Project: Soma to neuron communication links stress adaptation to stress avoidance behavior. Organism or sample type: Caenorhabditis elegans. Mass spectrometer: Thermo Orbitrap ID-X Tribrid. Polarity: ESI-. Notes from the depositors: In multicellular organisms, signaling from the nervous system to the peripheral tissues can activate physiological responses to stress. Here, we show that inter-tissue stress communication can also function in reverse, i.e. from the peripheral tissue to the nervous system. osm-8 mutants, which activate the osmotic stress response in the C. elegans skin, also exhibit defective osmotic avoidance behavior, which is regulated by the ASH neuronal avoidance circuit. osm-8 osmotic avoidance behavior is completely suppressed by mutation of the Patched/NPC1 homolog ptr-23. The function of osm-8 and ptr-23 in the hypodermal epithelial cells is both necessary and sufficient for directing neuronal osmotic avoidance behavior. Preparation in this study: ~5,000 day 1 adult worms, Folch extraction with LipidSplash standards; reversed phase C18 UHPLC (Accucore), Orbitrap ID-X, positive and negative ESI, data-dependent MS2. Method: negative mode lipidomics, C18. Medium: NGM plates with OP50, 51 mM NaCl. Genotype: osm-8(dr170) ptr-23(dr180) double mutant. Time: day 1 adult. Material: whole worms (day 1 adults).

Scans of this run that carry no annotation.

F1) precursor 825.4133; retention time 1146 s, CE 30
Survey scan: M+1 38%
[119.169, 1000]|[700.938, 941]|[90.781, 841]|[254.802, 801]|[134.149, 746]

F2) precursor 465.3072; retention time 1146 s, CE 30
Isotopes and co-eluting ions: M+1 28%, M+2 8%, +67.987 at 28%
[59.014, 1000]|[405.286, 424]|[61.988, 129]|[89.862, 84]

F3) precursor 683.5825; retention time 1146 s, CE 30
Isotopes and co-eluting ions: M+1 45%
[263.643, 1000]|[605.865, 999]|[183.189, 936]|[405.880, 852]

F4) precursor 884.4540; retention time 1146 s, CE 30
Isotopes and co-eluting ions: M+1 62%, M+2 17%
[121.029, 1000]|[100.523, 31]|[435.245, 31]|[309.585, 30]

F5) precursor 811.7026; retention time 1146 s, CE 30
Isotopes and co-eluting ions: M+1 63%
[91.120, 1000]|[107.643, 995]|[189.615, 972]|[116.554, 965]|[779.506, 952]|[107.652, 932]|[104.777, 890]|[235.615, 885]|[146.308, 840]

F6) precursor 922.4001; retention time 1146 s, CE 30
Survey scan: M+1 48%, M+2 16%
[100.934, 1000]|[158.975, 334]|[283.266, 219]|[284.269, 120]|[132.162, 65]

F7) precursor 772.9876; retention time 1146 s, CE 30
[303.233, 1000]|[305.248, 648]|[152.996, 295]|[304.236, 167]|[712.673, 125]|[306.254, 102]|[439.226, 82]|[303.275, 64]|[441.243, 59]|[301.219, 53]|[546.239, 45]|[680.228, 38]

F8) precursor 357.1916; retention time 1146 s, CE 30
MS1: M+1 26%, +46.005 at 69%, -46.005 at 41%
[59.014, 1000]|[357.190, 901]|[87.008, 765]|[143.072, 691]|[308.868, 514]|[133.893, 477]

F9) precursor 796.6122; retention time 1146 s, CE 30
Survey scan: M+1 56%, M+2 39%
[100.934, 1000]|[158.976, 897]|[92.485, 281]|[95.666, 267]

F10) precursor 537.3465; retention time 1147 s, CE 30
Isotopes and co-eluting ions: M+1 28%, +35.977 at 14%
[477.326, 1000]|[59.014, 790]|[61.988, 775]|[111.003, 411]

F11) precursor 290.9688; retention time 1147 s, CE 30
[61.988, 1000]|[59.014, 243]|[127.001, 146]|[115.906, 112]

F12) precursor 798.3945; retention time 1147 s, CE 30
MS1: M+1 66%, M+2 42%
[140.878, 1000]|[91.568, 970]|[426.396, 813]|[433.178, 788]

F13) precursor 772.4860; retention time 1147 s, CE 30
[303.232, 1000]|[305.249, 626]|[152.996, 288]|[304.237, 151]|[306.252, 106]|[711.665, 101]|[121.030, 95]|[302.221, 66]|[439.226, 59]|[237.126, 56]

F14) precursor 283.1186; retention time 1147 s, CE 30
[201.025, 1000]

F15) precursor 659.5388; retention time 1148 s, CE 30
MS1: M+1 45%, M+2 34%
[359.192, 1000]|[168.003, 907]|[340.241, 859]|[102.061, 843]|[279.226, 805]

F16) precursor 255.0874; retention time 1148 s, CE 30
[173.045, 1000]

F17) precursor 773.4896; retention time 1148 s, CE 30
[303.233, 1000]|[305.248, 707]|[304.237, 348]|[152.996, 273]|[306.252, 185]|[100.864, 109]|[439.225, 108]

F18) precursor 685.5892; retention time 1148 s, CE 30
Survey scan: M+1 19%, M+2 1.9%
[514.930, 1000]|[281.842, 918]|[167.101, 908]|[200.141, 897]

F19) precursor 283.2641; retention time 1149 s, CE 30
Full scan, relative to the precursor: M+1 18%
[283.264, 1000]|[201.026, 9]

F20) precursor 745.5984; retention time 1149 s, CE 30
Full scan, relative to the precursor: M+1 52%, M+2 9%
[121.029, 1000]|[563.079, 40]|[358.720, 39]|[242.149, 36]|[619.533, 36]

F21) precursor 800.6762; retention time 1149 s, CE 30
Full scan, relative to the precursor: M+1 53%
[121.029, 1000]|[678.641, 747]|[679.646, 94]|[436.415, 69]|[365.381, 66]|[630.622, 47]|[122.033, 31]

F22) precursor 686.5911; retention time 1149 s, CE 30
[473.149, 1000]|[643.907, 994]|[216.180, 960]|[93.070, 933]

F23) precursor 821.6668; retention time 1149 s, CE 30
[141.017, 1000]|[142.020, 125]|[271.268, 63]|[94.038, 59]

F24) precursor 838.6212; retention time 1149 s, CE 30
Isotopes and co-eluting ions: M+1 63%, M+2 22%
[100.934, 1000]|[158.975, 625]|[97.066, 49]|[159.067, 43]

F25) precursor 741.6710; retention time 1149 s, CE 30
[681.656, 1000]|[439.436, 147]|[680.650, 102]|[451.435, 95]|[253.216, 80]|[438.432, 74]|[682.658, 70]|[395.390, 65]|[450.427, 64]|[645.640, 57]|[396.395, 53]|[254.221, 38]|[281.250, 37]|[679.648, 34]

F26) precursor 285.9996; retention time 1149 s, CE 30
[59.014, 1000]|[53.962, 154]|[51.942, 111]

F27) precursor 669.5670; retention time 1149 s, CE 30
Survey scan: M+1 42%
[136.714, 1000]|[132.718, 978]|[250.520, 977]

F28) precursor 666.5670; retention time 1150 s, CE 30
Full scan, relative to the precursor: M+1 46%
[388.432, 1000]|[479.231, 952]|[615.331, 861]|[228.865, 838]|[403.935, 824]

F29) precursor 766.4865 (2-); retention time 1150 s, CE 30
[303.235, 1000]|[305.249, 678]|[291.235, 441]|[272.597, 292]|[398.190, 282]|[471.499, 280]|[152.996, 275]|[431.128, 273]|[399.313, 262]|[228.816, 252]|[270.010, 236]|[496.081, 234]

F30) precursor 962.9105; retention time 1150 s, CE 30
[678.640, 1000]|[679.645, 158]|[283.266, 119]|[546.154, 93]
